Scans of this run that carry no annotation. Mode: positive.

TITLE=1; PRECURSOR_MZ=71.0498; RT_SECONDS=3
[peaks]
53.0030	21
53.0393	185
56.0376	20
71.0497	999
$$$$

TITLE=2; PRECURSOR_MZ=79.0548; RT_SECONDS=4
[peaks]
51.0236	69
53.0393	340
56.2428	18
61.0111	75
61.5203	15
62.0190	17
63.9984	251
64.8138	20
69.7283	21
77.0393	41
79.0547	999
$$$$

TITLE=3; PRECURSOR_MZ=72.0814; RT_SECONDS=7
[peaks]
53.0394	29
54.0345	19
55.0186	238
55.0549	999
56.0502	33
57.0580	271
72.0813	971
$$$$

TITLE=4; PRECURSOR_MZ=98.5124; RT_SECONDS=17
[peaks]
56.9655	999
70.0657	19
71.0497	12
72.9376	37
77.9992	26
81.0702	11
87.0044	254
90.9480	20
96.0096	24
$$$$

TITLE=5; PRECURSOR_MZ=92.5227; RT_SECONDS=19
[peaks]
56.9655	15
59.9617	25
60.9583	999
69.0083	14
72.0094	17
74.9648	12
81.0146	156
90.0200	111
$$$$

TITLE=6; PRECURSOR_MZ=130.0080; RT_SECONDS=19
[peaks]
60.9584	18
60.9871	37
68.9526	19
70.0656	19
74.0242	27
78.9975	190
84.0448	135
84.0812	28
88.9529	201
97.0079	999
102.0132	24
106.9633	37
106.9921	11
120.0236	266
124.9737	18
125.0027	17
130.0077	43
$$$$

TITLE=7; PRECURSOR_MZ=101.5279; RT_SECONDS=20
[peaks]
56.9654	999
60.9583	11
61.0077	14
70.0131	183
79.0183	567
88.0235	183
97.0079	33
$$$$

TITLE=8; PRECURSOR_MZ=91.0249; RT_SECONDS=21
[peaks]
56.9655	999
60.0451	13
68.0083	10
70.0131	23
77.0135	41
79.0183	169
88.0235	72
$$$$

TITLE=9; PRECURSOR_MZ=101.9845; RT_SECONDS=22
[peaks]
56.9654	999
61.0076	15
70.0131	135
78.9974	15
79.0183	550
88.0235	260
97.0078	20
97.0288	11
$$$$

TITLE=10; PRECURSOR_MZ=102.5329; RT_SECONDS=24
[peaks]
56.9655	999
70.0131	126
79.0183	438
84.9601	16
88.0235	227
97.0080	17
$$$$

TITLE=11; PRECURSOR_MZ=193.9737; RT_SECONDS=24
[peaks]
58.0658	269
59.0737	12
82.9338	18
107.0493	196
135.0439	999
141.9704	30
158.9897	36
170.9732	24
174.9852	30
189.0004	61
$$$$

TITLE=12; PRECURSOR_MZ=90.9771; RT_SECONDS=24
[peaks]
56.9655	999
70.0131	36
79.0183	138
88.0234	71
$$$$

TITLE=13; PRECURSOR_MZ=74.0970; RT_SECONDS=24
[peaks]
56.0502	397
57.0342	146
57.0705	25
71.0296	29
72.0281	6
74.0969	999
$$$$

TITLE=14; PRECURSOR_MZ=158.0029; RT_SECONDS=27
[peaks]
56.9654	20
60.9870	17
75.9359	10
78.9975	239
84.9601	127
97.0079	660
102.9705	26
106.9921	598
111.9685	21
112.0757	14
112.1121	18
120.0235	17
125.0025	999
130.0078	31
134.9728	10
148.0181	31
158.0027	28
$$$$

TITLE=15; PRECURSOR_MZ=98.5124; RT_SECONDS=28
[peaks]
56.9655	999
70.0657	19
71.0498	16
72.9376	38
77.9992	55
81.0704	13
87.0044	319
90.9481	35
96.0096	37
$$$$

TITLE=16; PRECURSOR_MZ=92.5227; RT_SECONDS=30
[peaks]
56.9655	33
59.9616	38
60.9583	999
70.8785	25
72.0095	30
78.9687	12
81.0147	171
90.0199	82
$$$$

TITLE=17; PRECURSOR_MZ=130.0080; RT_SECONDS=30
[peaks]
60.9583	18
60.9871	46
68.9526	14
74.0241	38
78.9975	190
84.0448	148
84.0813	26
88.9529	217
97.0079	999
102.0132	28
106.9633	40
120.0237	247
124.9738	11
125.0023	12
130.0078	38
$$$$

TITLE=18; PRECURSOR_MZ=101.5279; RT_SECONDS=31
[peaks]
56.9654	999
61.0078	15
70.0131	188
79.0183	591
88.0235	185
97.0079	23
$$$$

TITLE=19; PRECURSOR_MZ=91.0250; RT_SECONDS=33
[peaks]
56.9655	999
70.0129	33
79.0183	121
88.0235	86
$$$$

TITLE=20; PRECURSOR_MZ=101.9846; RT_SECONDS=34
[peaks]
56.9655	999
57.0705	23
61.0079	11
61.0290	21
70.0131	159
79.0183	557
88.0235	252
97.0080	12
97.0288	12
$$$$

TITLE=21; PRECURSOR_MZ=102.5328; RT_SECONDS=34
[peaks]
56.9655	999
57.0705	39
61.0291	31
70.0131	90
79.0184	420
88.0235	191
$$$$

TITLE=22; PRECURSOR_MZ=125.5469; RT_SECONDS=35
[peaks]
56.9655	166
71.9524	20
79.0183	19
84.9601	999
97.9916	53
98.9756	483
102.9704	92
116.9860	279
120.9806	16
$$$$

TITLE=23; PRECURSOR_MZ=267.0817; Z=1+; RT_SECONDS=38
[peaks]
70.0151	172
84.9600	181
89.0599	41
99.0035	235
121.0079	35
123.0033	176
126.9983	47
141.0136	501
150.9977	138
155.0290	57
169.0085	714
174.9005	43
179.0292	282
192.9106	243
196.9399	191
197.0399	999
202.8959	40
210.9221	55
220.9053	347
220.9394	47
246.9750	34
248.9716	132
$$$$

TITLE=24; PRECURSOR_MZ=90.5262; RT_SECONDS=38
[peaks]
56.9655	291
61.0291	946
62.0324	999
63.0333	245
70.0129	17
72.0813	41
79.0184	47
88.0234	29
$$$$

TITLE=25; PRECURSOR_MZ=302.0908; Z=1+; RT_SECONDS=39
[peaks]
84.9601	999
98.9755	27
102.9705	145
116.9863	11
120.9809	34
173.0119	68
183.9115	12
186.9340	14
191.0225	503
209.0329	65
213.9226	11
255.9334	12
278.8965	13
$$$$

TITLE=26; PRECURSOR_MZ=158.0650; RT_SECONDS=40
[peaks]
56.9654	103
60.0450	22
61.0290	39
71.9523	13
84.9602	15
89.0601	10
97.0079	20
98.9756	999
106.9921	22
112.0461	10
116.0019	11
116.9859	882
125.0024	32
134.9963	528
140.0016	39
153.0068	36
$$$$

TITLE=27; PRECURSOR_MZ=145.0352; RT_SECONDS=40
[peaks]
56.9655	778
60.9871	30
62.9298	13
78.9975	56
84.9601	144
97.0078	111
98.9758	28
98.9868	14
99.0034	11
102.9704	25
103.0067	11
104.0087	36
116.9861	33
116.9971	32
121.0170	13
121.9661	45
122.0193	999
134.9962	25
135.0076	32
140.0299	14
145.0351	39
$$$$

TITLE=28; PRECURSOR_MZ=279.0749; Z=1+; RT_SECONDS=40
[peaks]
56.9656	16
57.0704	20
60.9582	16
84.9601	999
98.9755	39
102.9695	227
120.9789	222
124.0867	16
134.9964	12
138.9892	137
149.0232	161
173.0119	72
186.9356	18
191.0223	482
204.0437	21
208.9552	177
209.0319	147
214.0380	16
219.0565	12
226.9648	22
232.9279	17
255.9102	25
$$$$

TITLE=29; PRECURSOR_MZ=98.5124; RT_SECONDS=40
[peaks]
56.9655	999
70.0656	35
71.9525	34
72.9375	54
77.9992	51
87.0044	419
90.9479	33
96.0095	42
$$$$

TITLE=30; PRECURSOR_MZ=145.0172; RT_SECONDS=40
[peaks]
56.9655	756
60.9870	36
62.9297	25
78.9975	52
84.9601	143
97.0079	129
98.9757	23
98.9869	15
99.0034	18
102.9705	22
104.0089	35
116.9860	30
116.9974	21
121.0171	14
121.9662	46
122.0192	999
134.9965	26
135.0076	25
140.0294	11
$$$$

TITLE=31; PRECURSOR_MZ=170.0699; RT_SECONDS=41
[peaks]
56.9655	125
61.0291	91
84.9601	142
89.0600	32
92.0498	23
93.0575	30
98.9756	999
99.9790	27
102.9705	27
112.0283	30
116.9859	857
117.9894	27
119.0190	65
121.0334	19
126.0438	42
128.9506	24
134.9964	476
135.0488	23
140.0017	69
153.0070	31
158.0123	95
163.0275	30
$$$$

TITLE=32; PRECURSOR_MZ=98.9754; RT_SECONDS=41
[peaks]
54.0344	11
55.9351	13
56.0502	12
56.9655	999
57.0454	15
60.0451	35
71.0498	42
71.0612	17
71.9524	107
72.9377	102
77.9991	76
79.0549	11
81.0452	44
81.0704	43
87.0043	650
88.0045	208
90.9480	65
96.0096	97
97.0097	158
98.9757	420
$$$$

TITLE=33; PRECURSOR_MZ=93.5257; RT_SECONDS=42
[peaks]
56.9655	58
62.0244	57
71.0296	999
80.0349	216
82.0142	20
91.0548	13
$$$$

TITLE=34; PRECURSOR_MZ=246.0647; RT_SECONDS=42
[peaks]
56.9655	81
84.9601	61
86.9932	58
87.9941	54
98.9756	999
105.0036	63
106.0042	122
116.9860	876
134.9964	441
148.0147	64
158.0122	112
174.9849	128
175.9841	167
176.0231	140
176.0468	141
187.0271	125
198.9845	50
199.9851	143
204.0167	72
205.0382	468
223.0485	64
228.0167	118
$$$$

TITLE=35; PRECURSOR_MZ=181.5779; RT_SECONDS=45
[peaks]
56.9655	130
71.9525	18
84.9602	11
98.9756	966
99.9790	27
116.9860	999
117.9893	29
134.9964	729
135.9999	21
140.0017	64
153.0069	48
158.0123	89
176.9805	54
$$$$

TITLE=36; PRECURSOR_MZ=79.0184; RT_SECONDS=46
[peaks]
56.9655	999
58.5052	39
61.0114	65
61.0291	293
62.0190	11
63.9983	189
67.5105	186
71.8190	12
76.5156	99
79.0218	272
$$$$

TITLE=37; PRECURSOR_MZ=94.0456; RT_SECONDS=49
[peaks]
62.0244	73
71.0296	999
80.0348	208
82.0142	18
$$$$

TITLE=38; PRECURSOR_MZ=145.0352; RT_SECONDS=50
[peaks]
56.9655	544
60.9871	29
62.9297	12
78.9975	56
84.9601	141
97.0079	119
98.9758	16
98.9870	11
102.9707	24
104.0087	30
116.9859	17
116.9973	20
120.9808	12
121.0174	12
121.9663	32
122.0193	999
134.9963	20
135.0074	25
140.0295	11
145.0352	36
$$$$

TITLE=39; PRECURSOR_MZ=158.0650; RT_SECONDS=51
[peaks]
56.9655	103
60.0451	10
61.0291	22
71.9524	17
78.9976	12
84.9601	18
97.0080	26
98.9756	999
106.9921	28
116.9860	879
125.0025	46
134.9964	501
140.0017	36
153.0069	37
$$$$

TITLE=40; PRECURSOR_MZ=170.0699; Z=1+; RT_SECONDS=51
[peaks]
56.9655	142
61.0291	103
84.9601	310
87.9562	25
89.0599	31
92.0499	34
93.0576	56
98.9756	999
99.9790	27
102.9705	56
112.0281	32
116.9860	847
117.9893	23
119.0190	94
126.0437	32
128.9507	38
134.9964	497
135.0488	31
140.0017	71
153.0068	30
158.0123	97
163.0275	24
$$$$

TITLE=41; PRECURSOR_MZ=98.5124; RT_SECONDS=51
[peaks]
56.0501	14
56.9655	999
70.0656	16
71.0497	12
71.9524	24
72.9376	37
77.9993	50
81.0452	12
87.0044	384
90.9482	26
96.0097	34
$$$$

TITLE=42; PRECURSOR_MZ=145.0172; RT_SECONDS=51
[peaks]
56.9655	548
60.9871	30
62.9297	14
78.9975	57
84.9601	141
97.0079	128
98.9757	19
98.9868	12
99.0035	11
102.9705	30
104.0088	38
116.9863	22
116.9973	26
121.9662	34
122.0193	999
134.9966	19
135.0077	30
140.0299	13
$$$$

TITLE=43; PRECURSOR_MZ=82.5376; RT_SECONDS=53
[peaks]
55.0550	26
56.0501	37
56.9655	224
58.9614	38
62.0244	84
71.0296	999
80.0349	248
$$$$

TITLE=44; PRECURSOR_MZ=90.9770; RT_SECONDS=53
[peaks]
56.9655	999
61.0290	46
62.0324	71
63.0333	575
70.0132	35
77.0134	20
79.0184	154
88.0236	70
$$$$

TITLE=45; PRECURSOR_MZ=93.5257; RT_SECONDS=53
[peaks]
56.9655	35
62.0245	65
70.9950	18
71.0296	999
80.0349	206
82.0142	23
$$$$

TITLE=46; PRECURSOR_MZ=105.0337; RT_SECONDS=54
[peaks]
56.9655	659
71.9524	28
79.0184	20
88.0236	12
97.9916	81
98.9756	999
99.9789	15
$$$$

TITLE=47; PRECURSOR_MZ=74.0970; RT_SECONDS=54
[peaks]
56.0502	242
57.0342	93
57.0706	25
71.0295	5
74.0969	999
$$$$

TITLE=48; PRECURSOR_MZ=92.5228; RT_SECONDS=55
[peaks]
56.9655	24
58.9616	21
59.9616	20
60.9583	999
62.0327	17
63.0333	161
64.0366	187
72.0095	30
81.0148	150
90.0202	93
$$$$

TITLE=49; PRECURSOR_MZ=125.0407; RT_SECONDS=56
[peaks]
56.9654	342
70.0130	11
71.9523	12
79.0183	70
88.0234	23
97.9916	158
98.9756	963
116.0020	67
116.9859	999
$$$$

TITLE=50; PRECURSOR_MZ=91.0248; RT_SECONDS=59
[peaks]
56.9655	999
61.0292	30
62.0324	38
63.0333	341
70.0130	40
77.0133	24
79.0183	141
88.0236	76
$$$$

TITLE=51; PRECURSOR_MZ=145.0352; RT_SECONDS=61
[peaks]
56.9655	328
60.9871	28
78.9975	57
84.9601	141
97.0079	127
98.9868	10
99.0035	13
102.9704	28
104.0088	32
116.9859	11
116.9971	18
121.9662	28
122.0192	999
135.0077	24
145.0351	31
$$$$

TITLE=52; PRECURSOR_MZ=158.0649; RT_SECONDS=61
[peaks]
56.9654	116
61.0290	10
71.9524	16
78.9975	22
84.9601	24
97.0079	61
98.9756	957
106.9921	52
116.9859	999
125.0024	101
134.9963	696
140.0017	41
153.0068	53
$$$$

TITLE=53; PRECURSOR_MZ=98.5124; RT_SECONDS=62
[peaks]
56.9655	999
70.0656	13
71.9525	20
72.9376	35
77.9993	37
87.0044	314
90.9480	26
96.0096	29
$$$$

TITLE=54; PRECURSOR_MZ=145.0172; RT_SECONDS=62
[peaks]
56.9655	300
60.9871	30
78.9975	53
84.9601	142
97.0079	124
98.9758	11
98.9867	16
99.0035	13
102.9705	29
104.0089	33
116.9858	14
116.9973	24
121.9664	25
122.0193	999
134.9964	11
135.0077	29
140.0298	12
$$$$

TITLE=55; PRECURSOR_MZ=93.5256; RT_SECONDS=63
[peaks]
56.9655	20
62.0244	71
71.0296	999
80.0348	226
82.0142	19
$$$$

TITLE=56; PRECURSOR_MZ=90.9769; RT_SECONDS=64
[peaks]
56.9655	999
61.0291	24
62.0324	25
63.0333	234
70.0132	33
79.0183	128
88.0236	70
$$$$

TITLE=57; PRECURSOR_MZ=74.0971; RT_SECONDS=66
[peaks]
56.0502	223
57.0342	92
57.0705	14
71.0297	15
74.0970	999
$$$$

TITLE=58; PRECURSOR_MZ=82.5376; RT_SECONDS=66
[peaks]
55.0550	16
56.0501	20
56.9655	223
58.9614	35
62.0244	71
71.0296	999
80.0349	195
$$$$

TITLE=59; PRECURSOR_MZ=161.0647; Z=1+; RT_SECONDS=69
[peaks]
55.9350	38
56.9656	264
57.9335	35
60.9584	114
61.0290	255
72.0814	43
72.9376	167
78.9503	41
84.9601	280
90.9478	59
98.9758	418
105.0704	47
113.9637	168
114.9643	51
116.9859	412
119.9572	56
120.0237	91
132.9584	84
134.9965	327
137.9859	211
138.0341	999
150.9682	127
$$$$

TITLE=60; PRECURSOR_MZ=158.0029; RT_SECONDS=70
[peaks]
56.9655	119
71.9524	14
78.9975	46
84.9601	24
97.0079	135
98.9756	917
106.9921	112
116.9860	999
125.0025	191
134.9964	720
140.0016	40
153.0069	62
$$$$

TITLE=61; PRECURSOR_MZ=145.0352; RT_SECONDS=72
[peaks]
56.9655	177
60.9871	39
78.9975	64
84.9601	151
97.0079	122
98.9868	10
99.0034	15
102.9705	25
104.0088	36
116.9972	21
121.9664	22
122.0193	999
135.0072	24
145.0353	31
$$$$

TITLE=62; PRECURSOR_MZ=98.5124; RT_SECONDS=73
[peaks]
56.9655	999
70.0656	18
72.9376	36
77.9992	39
87.0044	289
90.9482	22
96.0096	35
$$$$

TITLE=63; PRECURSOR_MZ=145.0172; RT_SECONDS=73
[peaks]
56.9655	145
60.9871	33
78.9976	56
84.9601	139
97.0079	126
98.9870	12
99.0036	16
102.9706	26
104.0090	27
116.9974	26
121.9661	21
122.0193	999
135.0075	30
140.0296	10
$$$$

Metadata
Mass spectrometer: Q Exactive Plus
Method: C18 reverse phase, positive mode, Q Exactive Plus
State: AL
Setting: city: Ardmore
Extract: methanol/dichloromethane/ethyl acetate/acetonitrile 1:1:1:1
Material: backyard soil
Title: Universtiy of Oklahoma USA soils 2019
